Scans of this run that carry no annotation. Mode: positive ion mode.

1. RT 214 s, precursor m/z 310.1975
101.058 554 | 105.068 544 | 116.016 527 | 147.116 1000 | 160.095 509 | 169.042 509 | 193.148 527 | 213.128 518 | 276.172 581 | 292.084 455.

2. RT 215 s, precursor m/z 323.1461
109.069 126 | 139.039 192 | 207.146 148 | 244.037 195 | 260.960 186 | 282.014 189 | 301.070 179 | 307.186 179 | 321.170 129 | 323.147 1000.

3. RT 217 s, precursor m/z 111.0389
74.929 434 | 88.022 517 | 91.023 459 | 96.008 164 | 99.010 1000.

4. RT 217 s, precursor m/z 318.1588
107.049 827 | 121.039 600 | 139.084 609 | 144.009 1000 | 178.104 664 | 181.079 709 | 182.087 600 | 210.124 563 | 211.122 746 | 220.127 600.

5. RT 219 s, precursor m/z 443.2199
130.052 130 | 132.993 197 | 183.049 159 | 189.035 182 | 219.140 132 | 227.130 151 | 329.114 1000 | 330.115 246 | 436.186 139 | 443.220 497.

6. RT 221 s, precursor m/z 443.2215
165.035 274 | 214.856 198 | 226.092 277 | 228.114 213 | 253.117 198 | 270.079 274 | 329.115 1000 | 331.135 686 | 360.416 232 | 443.219 774.

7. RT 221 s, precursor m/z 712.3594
95.051 360 | 104.106 391 | 180.069 379 | 184.070 1000 | 193.088 335 | 273.086 410 | 333.117 354 | 445.146 416 | 598.249 428 | 712.358 516.

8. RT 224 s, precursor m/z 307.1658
95.086 391 | 97.064 474 | 162.018 391 | 169.061 391 | 187.132 384 | 220.168 444 | 245.116 353 | 257.183 1000 | 273.145 391 | 288.237 391.

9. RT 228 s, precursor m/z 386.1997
113.064 476 | 133.016 492 | 151.138 532 | 247.172 581 | 265.176 1000 | 274.108 984 | 340.193 766 | 351.103 460 | 367.855 548 | 386.198 927.

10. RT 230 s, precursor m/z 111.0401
79.018 1000 | 88.024 891 | 98.006 534 | 99.018 781 | 100.034 260.

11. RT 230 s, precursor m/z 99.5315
79.378 54 | 90.523 1000.

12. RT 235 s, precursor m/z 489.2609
96.923 587 | 98.988 649 | 121.068 577 | 175.147 577 | 217.194 608 | 241.194 619 | 313.232 1000 | 313.257 763 | 376.665 649 | 428.288 619.

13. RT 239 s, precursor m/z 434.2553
111.043 297 | 119.088 292 | 167.143 369 | 195.140 267 | 217.192 271 | 221.137 284 | 313.081 267 | 356.194 297 | 432.236 280 | 434.258 1000.

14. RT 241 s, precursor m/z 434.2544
100.087 506 | 127.113 417 | 133.085 391 | 161.136 532 | 184.077 378 | 212.125 378 | 313.242 660 | 399.205 404 | 432.188 494 | 434.252 1000.

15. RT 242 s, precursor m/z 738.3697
104.104 233 | 151.072 241 | 166.063 360 | 171.127 221 | 176.051 253 | 184.073 1000 | 199.114 261 | 418.240 300 | 469.240 269 | 577.299 304.

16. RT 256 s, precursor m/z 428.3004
99.081 218 | 127.111 127 | 145.047 220 | 157.048 140 | 207.176 195 | 313.084 181 | 377.233 146 | 425.717 140 | 426.025 127 | 428.300 1000.

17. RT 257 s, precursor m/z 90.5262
85.253 52 | 85.550 491 | 85.653 103 | 88.021 1000.

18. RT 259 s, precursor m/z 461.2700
116.019 647 | 161.090 676 | 208.964 608 | 209.188 647 | 231.042 608 | 408.223 1000 | 426.236 608 | 444.271 676 | 445.166 608 | 461.272 931.

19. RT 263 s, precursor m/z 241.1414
125.088 244 | 158.935 138 | 165.953 267 | 171.065 209 | 195.093 173 | 195.121 298 | 207.103 227 | 215.074 169 | 223.124 284 | 241.144 1000.

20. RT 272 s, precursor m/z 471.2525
161.027 471 | 179.140 507 | 191.076 427 | 218.196 478 | 307.168 448 | 334.999 419 | 366.210 390 | 454.236 404 | 469.249 404 | 471.255 1000.

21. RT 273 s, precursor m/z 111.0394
79.018 840 | 88.023 1000 | 97.009 533 | 97.030 1000 | 101.999 293.

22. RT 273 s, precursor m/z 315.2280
129.066 371 | 130.048 692 | 147.076 899 | 149.060 1000 | 151.146 346 | 217.108 428 | 233.125 490 | 263.193 384 | 297.147 390 | 298.108 459.

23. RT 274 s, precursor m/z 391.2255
115.108 276 | 144.015 261 | 149.027 458 | 162.025 1000 | 167.030 261 | 195.173 724 | 288.207 276 | 298.190 310 | 341.136 335 | 374.199 635.

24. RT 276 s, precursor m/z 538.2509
97.077 571 | 151.077 464 | 300.198 527 | 394.930 491 | 416.141 482 | 416.230 464 | 432.752 518 | 479.140 447 | 505.153 509 | 538.253 1000.

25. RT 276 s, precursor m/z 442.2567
123.082 376 | 147.046 591 | 172.010 396 | 187.160 369 | 207.135 698 | 209.154 356 | 407.223 510 | 423.333 497 | 440.249 530 | 442.261 1000.

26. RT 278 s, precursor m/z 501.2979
141.129 289 | 147.949 241 | 164.920 256 | 171.122 237 | 210.084 252 | 305.245 341 | 323.257 292 | 464.283 367 | 499.277 537 | 501.300 1000.

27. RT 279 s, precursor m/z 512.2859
177.123 558 | 189.163 504 | 252.210 504 | 285.262 527 | 319.223 1000 | 373.220 535 | 397.054 488 | 430.918 465 | 432.214 473 | 475.206 512.

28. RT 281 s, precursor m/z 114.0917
95.972 125 | 114.091 1000.

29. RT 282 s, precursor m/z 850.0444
129.052 620 | 141.058 620 | 252.150 531 | 272.170 487 | 336.912 504 | 471.089 504 | 569.313 522 | 688.220 478 | 807.998 1000 | 850.043 947.

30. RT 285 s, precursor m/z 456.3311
135.115 77 | 149.095 79 | 161.130 109 | 171.119 89 | 179.148 69 | 191.184 73 | 253.230 80 | 269.168 72 | 454.044 79 | 456.333 1000.

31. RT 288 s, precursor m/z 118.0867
117.051 223 | 118.032 337 | 118.062 352 | 118.087 1000.

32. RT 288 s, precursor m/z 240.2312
125.986 240 | 163.079 263 | 164.089 419 | 195.807 36 | 223.172 216 | 240.232 1000.

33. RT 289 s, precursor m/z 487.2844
99.079 460 | 127.111 441 | 137.136 421 | 144.016 474 | 167.087 447 | 245.231 579 | 295.208 382 | 309.243 533 | 399.252 395 | 487.280 1000.

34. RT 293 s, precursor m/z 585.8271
149.093 500 | 184.071 1000 | 187.140 509 | 249.217 455 | 318.103 455 | 324.918 536 | 484.267 598 | 494.290 607 | 506.310 473 | 549.253 607.

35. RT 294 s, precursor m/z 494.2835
109.100 217 | 133.138 271 | 153.122 310 | 179.102 202 | 185.125 213 | 203.100 209 | 204.892 217 | 250.124 221 | 269.184 209 | 494.282 1000.

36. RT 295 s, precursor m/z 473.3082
151.070 691 | 211.171 619 | 239.239 726 | 258.123 643 | 277.138 619 | 284.044 631 | 321.081 774 | 378.009 1000 | 448.857 643 | 473.308 702.

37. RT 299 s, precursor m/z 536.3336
99.046 124 | 153.102 112 | 184.072 1000 | 228.120 107 | 325.101 100 | 391.221 108 | 393.951 113 | 475.271 103 | 534.319 112 | 536.336 227.

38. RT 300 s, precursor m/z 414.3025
103.050 794 | 149.134 1000 | 161.130 762 | 205.208 984 | 243.194 873 | 244.121 762 | 264.167 889 | 265.210 794 | 271.171 810 | 371.992 810.

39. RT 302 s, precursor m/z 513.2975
94.077 455 | 99.078 804 | 105.073 455 | 159.117 629 | 165.134 560 | 212.919 503 | 237.149 406 | 313.214 476 | 317.251 469 | 513.300 1000.

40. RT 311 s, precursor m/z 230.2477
193.162 129 | 194.161 106 | 230.250 1000.

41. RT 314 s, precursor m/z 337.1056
133.080 329 | 151.097 315 | 167.105 329 | 257.181 289 | 269.161 215 | 277.737 215 | 297.117 302 | 321.876 295 | 335.240 235 | 337.108 1000.

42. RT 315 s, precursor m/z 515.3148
101.032 279 | 107.080 264 | 209.191 400 | 245.222 260 | 270.150 294 | 273.260 407 | 320.266 283 | 495.128 264 | 497.311 257 | 515.316 1000.

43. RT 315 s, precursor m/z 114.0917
91.541 137 | 114.092 1000.

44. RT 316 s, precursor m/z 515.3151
80.947 438 | 99.081 539 | 189.163 562 | 229.166 562 | 267.192 477 | 319.252 408 | 378.268 500 | 474.089 423 | 498.282 438 | 515.314 1000.

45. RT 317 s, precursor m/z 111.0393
79.017 657 | 88.024 1000 | 98.965 955 | 99.014 776 | 100.028 343 | 108.016 836 | 109.025 478.

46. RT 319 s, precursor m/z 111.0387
74.977 182 | 79.018 831 | 81.895 78 | 87.003 520 | 96.010 1000 | 97.028 351 | 99.016 857 | 99.853 130 | 100.034 831 | 108.035 520.

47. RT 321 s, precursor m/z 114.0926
92.115 176 | 114.092 1000.

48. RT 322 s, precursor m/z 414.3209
85.031 304 | 91.053 144 | 111.046 120 | 119.086 397 | 135.080 190 | 136.085 120 | 173.114 113 | 325.302 127 | 412.298 194 | 414.321 1000.

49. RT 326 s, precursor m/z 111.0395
79.017 504 | 89.574 149 | 90.528 1000 | 97.028 455 | 98.512 455 | 98.532 694 | 99.509 554 | 108.517 587 | 108.534 463.

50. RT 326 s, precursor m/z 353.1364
129.066 144 | 133.179 117 | 195.107 188 | 247.866 23 | 271.108 208 | 337.138 123 | 353.136 1000.

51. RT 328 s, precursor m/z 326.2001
83.110 234 | 97.107 197 | 143.912 194 | 144.031 769 | 157.119 197 | 165.163 185 | 183.174 1000 | 183.201 197 | 184.177 255 | 326.201 597.

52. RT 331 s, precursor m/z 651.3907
118.086 72 | 119.088 72 | 153.097 89 | 184.074 77 | 239.139 73 | 325.811 84 | 326.200 1000 | 326.240 120 | 327.203 158 | 328.191 75.

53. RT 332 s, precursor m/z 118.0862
117.060 13 | 118.047 122 | 118.086 1000 | 118.161 35.

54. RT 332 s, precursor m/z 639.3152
148.987 851 | 245.138 378 | 247.134 370 | 276.965 472 | 315.015 590 | 331.155 1000 | 331.237 449 | 332.155 504 | 449.051 441 | 629.912 402.

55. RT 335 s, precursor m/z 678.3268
83.048 481 | 132.156 527 | 155.106 450 | 183.166 442 | 250.763 566 | 337.101 853 | 353.138 520 | 365.138 1000 | 602.482 488 | 619.231 535.

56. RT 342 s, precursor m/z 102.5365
88.026 1000 | 91.121 34 | 97.030 441 | 100.029 284.

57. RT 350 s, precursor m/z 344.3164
151.112 193 | 161.029 234 | 163.078 393 | 180.881 205 | 189.111 193 | 255.230 1000 | 256.232 230 | 308.235 197 | 316.951 213 | 327.197 268.

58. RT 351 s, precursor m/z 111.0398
88.022 759 | 97.026 734 | 100.031 747 | 108.018 1000.

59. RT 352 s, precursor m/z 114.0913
97.011 196 | 114.092 1000.

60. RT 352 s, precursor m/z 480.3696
135.076 1000 | 135.125 776 | 147.000 789 | 151.114 803 | 259.046 644 | 268.099 644 | 299.190 618 | 306.197 842 | 338.114 776 | 430.872 658.

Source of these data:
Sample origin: Homo sapiens
Instrument: maXis
Treatment: personal products resumed
Method: C18 positive ESI, maXis Q-TOF
Clinical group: healthy
Time: week 9
Material: skin swab, Armpit
Study: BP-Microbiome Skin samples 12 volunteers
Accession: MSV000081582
